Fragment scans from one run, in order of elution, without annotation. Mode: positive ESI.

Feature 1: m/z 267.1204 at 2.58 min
56.965 <9>
69.070 <8>
81.070 <12>
83.086 <8>
84.081 <8>
93.070 <13>
95.086 <11>
105.070 <11>
107.086 <12>
119.085 <8>
121.101 <8>
126.091 <8>
133.101 <8>
136.076 <11>
139.050 <14>
157.101 <7>
180.102 <7>
182.081 <11>
185.132 <8>
203.106 <9>
203.144 <20>
207.101 <10>
221.117 <9>
231.101 <7>
231.138 <11>
249.110 <21>
249.146 <17>
267.120 <100>

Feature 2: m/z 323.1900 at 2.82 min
95.086 <5>
108.081 <59>
109.084 <5>
124.076 <5>
138.091 <8>
150.091 <5>
156.102 <8>
166.086 <19>
168.102 <100>
169.106 <12>
180.102 <57>
181.105 <7>
245.165 <9>
305.185 <16>

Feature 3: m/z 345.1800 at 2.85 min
70.062 <7>
70.067 <33>
81.071 <5>
86.098 <7>
95.087 <5>
107.087 <5>
110.073 <10>
121.065 <6>
145.101 <4>
178.084 <11>
190.084 <27>
202.084 <12>
223.155 <7>
229.155 <8>
235.149 <4>
251.151 <9>
291.194 <5>
299.164 <4>
327.168 <100>
328.171 <22>
345.178 <87>

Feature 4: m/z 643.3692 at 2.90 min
108.081 <4>
138.091 <12>
166.086 <37>
168.102 <8>
180.102 <100>
181.106 <10>
245.165 <18>
305.185 <96>
306.189 <17>

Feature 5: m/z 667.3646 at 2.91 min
178.084 <5>
190.084 <12>
327.168 <31>
328.172 <5>
345.179 <100>
346.182 <16>
361.174 <6>

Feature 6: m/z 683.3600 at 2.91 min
182.081 <6>
204.063 <21>
327.168 <5>
345.179 <9>
361.174 <100>
362.177 <17>

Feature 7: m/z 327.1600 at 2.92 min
59.050 <45>
67.055 <45>
81.070 <89>
93.070 <57>
95.086 <62>
97.065 <44>
98.984 <43>
99.080 <61>
105.070 <55>
107.086 <64>
109.101 <47>
110.071 <46>
119.086 <55>
121.101 <59>
123.081 <40>
131.085 <48>
133.065 <49>
133.101 <46>
137.060 <86>
145.101 <72>
149.096 <40>
163.076 <79>
202.083 <43>
273.185 <59>
291.126 <39>
291.194 <100>
292.192 <58>
308.191 <79>

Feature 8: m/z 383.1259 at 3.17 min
81.070 <4>
95.085 <5>
107.085 <4>
159.117 <4>
267.174 <5>
273.158 <8>
283.170 <5>
285.184 <10>
291.159 <9>
301.154 <100>
302.156 <23>
303.194 <6>
319.189 <5>
331.190 <8>
349.201 <6>
365.195 <5>

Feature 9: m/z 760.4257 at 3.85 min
180.102 <6>
337.177 <10>
343.165 <100>
344.169 <18>
355.189 <11>
355.264 <8>
373.274 <5>
427.246 <7>
429.263 <7>
468.250 <7>

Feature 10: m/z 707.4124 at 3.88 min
109.101 <5>
131.086 <8>
145.101 <4>
159.117 <5>
171.117 <10>
180.102 <7>
253.194 <8>
299.201 <9>
317.210 <4>
337.177 <20>
338.183 <11>
355.188 <34>
355.247 <24>
356.191 <13>
356.252 <5>
357.204 <17>
373.197 <16>
373.275 <6>
374.198 <10>
375.214 <100>
376.217 <19>
431.181 <7>

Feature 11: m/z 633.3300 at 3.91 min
140.068 <6>
148.073 <9>
180.102 <6>
202.084 <9>
297.157 <11>
315.167 <100>
316.171 <14>
317.211 <9>
341.148 <5>
355.263 <4>
633.325 <17>

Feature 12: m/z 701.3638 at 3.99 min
269.190 <7>
315.195 <9>
337.177 <18>
338.180 <5>
351.157 <29>
352.160 <6>
353.173 <5>
355.188 <41>
356.191 <12>
369.167 <100>
370.171 <22>
371.169 <4>

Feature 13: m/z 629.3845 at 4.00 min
150.091 <10>
175.112 <5>
195.117 <14>
213.127 <4>
251.179 <45>
252.183 <8>
269.190 <100>
270.193 <18>
275.175 <8>
276.178 <5>
279.174 <4>
297.184 <23>
298.188 <5>
315.195 <47>
316.199 <10>

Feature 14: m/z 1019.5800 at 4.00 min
337.177 <31>
338.180 <7>
355.188 <100>
356.191 <22>

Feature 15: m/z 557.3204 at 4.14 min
108.081 <9>
150.091 <8>
168.102 <100>
169.105 <9>
180.102 <16>
182.081 <5>
229.122 <9>
247.133 <89>
248.136 <13>
265.143 <26>
275.175 <9>
279.093 <16>
293.185 <73>
294.189 <12>

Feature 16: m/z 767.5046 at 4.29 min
359.181 <12>
359.220 <50>
360.224 <10>
431.277 <100>
432.280 <27>

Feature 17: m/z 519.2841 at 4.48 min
108.081 <12>
135.044 <11>
150.091 <9>
168.102 <100>
169.105 <9>
180.102 <4>
227.107 <29>
228.110 <4>
275.175 <8>
293.186 <54>
294.189 <9>

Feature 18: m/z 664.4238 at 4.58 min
109.101 <5>
189.127 <8>
203.107 <16>
253.195 <6>
271.205 <18>
285.184 <53>
286.188 <10>
299.200 <15>
331.190 <5>
334.237 <45>
335.241 <10>
348.217 <100>
349.221 <18>

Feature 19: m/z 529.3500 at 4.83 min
74.097 <4>
140.068 <100>
511.346 <9>
529.357 <58>

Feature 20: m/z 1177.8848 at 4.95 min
135.117 <5>
195.138 <5>
215.179 <6>
221.154 <4>
321.257 <4>
339.268 <12>
357.279 <100>
358.282 <18>
375.289 <6>

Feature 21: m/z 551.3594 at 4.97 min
124.076 <5>
136.112 <45>
180.102 <100>
181.105 <9>
259.180 <43>
260.184 <8>
305.185 <5>

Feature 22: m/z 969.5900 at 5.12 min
337.177 <36>
338.181 <12>
339.193 <100>
340.197 <21>

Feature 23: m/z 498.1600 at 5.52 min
71.086 <4>
87.044 <5>
89.060 <10>
121.101 <4>
128.943 <9>
133.086 <5>
158.937 <5>
171.117 <7>
237.164 <31>
238.167 <6>
253.196 <5>
299.200 <20>
300.204 <5>
333.127 <24>
334.133 <6>
347.207 <10>
361.121 <8>
379.133 <100>
380.137 <21>
402.150 <6>
409.126 <55>
410.130 <12>
427.137 <15>
450.156 <4>
479.351 <12>
481.367 <8>

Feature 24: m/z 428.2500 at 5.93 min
81.071 <4>
89.060 <6>
99.080 <4>
103.956 <5>
121.966 <100>
144.982 <67>
162.969 <26>
162.981 <6>
205.029 <5>
219.042 <5>
287.180 <8>
339.193 <4>

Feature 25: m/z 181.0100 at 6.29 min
73.065 <16>
98.961 <9>
116.972 <100>
117.091 <10>
125.972 <4>
139.988 <90>
140.996 <15>
148.962 <4>

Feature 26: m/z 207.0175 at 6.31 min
59.050 <12>
73.065 <92>
115.964 <100>
116.053 <10>
124.087 <7>
133.974 <27>
149.071 <13>
165.113 <32>
165.991 <7>
166.098 <13>
184.001 <21>

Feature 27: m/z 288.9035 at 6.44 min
50.978 <5>
58.962 <6>
80.944 <9>
121.966 <100>
123.852 <7>
214.874 <9>
236.896 <16>
237.894 <17>
264.891 <11>
265.889 <13>

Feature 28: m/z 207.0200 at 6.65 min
59.050 <7>
73.065 <28>
115.964 <100>
133.975 <29>
149.071 <6>
156.990 <5>
165.114 <12>
165.991 <7>
166.098 <5>
184.001 <14>

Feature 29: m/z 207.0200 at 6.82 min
59.050 <4>
73.065 <30>
83.060 <4>
115.964 <100>
133.975 <30>
149.071 <6>
156.991 <6>
165.113 <14>
165.991 <11>
166.098 <5>
184.001 <17>

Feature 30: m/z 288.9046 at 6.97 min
75.093 <6>
103.956 <11>
118.968 <12>
120.965 <9>
121.966 <100>
136.975 <7>
157.858 <7>
175.929 <7>
236.895 <26>
237.893 <29>
241.873 <7>
242.872 <12>
263.891 <8>
264.889 <9>
265.888 <39>

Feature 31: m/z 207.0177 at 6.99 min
59.050 <4>
73.065 <27>
115.964 <100>
133.975 <31>
149.071 <9>
156.990 <7>
165.114 <11>
165.991 <10>
166.098 <6>
184.001 <16>

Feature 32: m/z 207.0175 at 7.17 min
59.050 <7>
73.065 <35>
115.964 <100>
124.087 <8>
133.975 <38>
149.060 <7>
149.071 <9>
156.991 <5>
165.114 <12>
165.991 <9>
166.097 <12>
184.001 <17>

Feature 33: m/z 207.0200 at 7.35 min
73.065 <71>
83.061 <5>
115.964 <100>
121.966 <5>
123.964 <5>
124.087 <18>
133.974 <31>
148.088 <6>
149.060 <29>
149.071 <13>
150.066 <5>
156.991 <4>
164.119 <5>
165.114 <40>
165.991 <6>
166.098 <23>
184.002 <12>
190.097 <6>

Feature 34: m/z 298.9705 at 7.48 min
89.060 <11>
90.977 <30>
162.998 <100>
230.985 <4>
283.174 <5>

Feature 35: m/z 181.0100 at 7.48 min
73.065 <16>
98.961 <9>
116.972 <100>
117.091 <9>
125.972 <5>
139.988 <86>
140.996 <17>
148.962 <4>
164.082 <4>

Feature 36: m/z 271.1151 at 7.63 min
64.978 <4>
90.977 <9>
103.039 <2>
133.983 <2>
135.003 <41>
162.998 <24>
184.980 <2>
225.110 <3>
230.141 <2>
230.986 <2>
271.115 <100>

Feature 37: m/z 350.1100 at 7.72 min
227.035 <7>
229.014 <4>
268.061 <100>
269.065 <12>
309.088 <43>
310.092 <7>

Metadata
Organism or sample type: Rattus norvegicus
Instrument: Q Exactive
Preparation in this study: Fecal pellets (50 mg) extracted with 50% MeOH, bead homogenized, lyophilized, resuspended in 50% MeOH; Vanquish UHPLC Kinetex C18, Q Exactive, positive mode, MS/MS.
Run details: material: feces
Project: ONR RatStudy
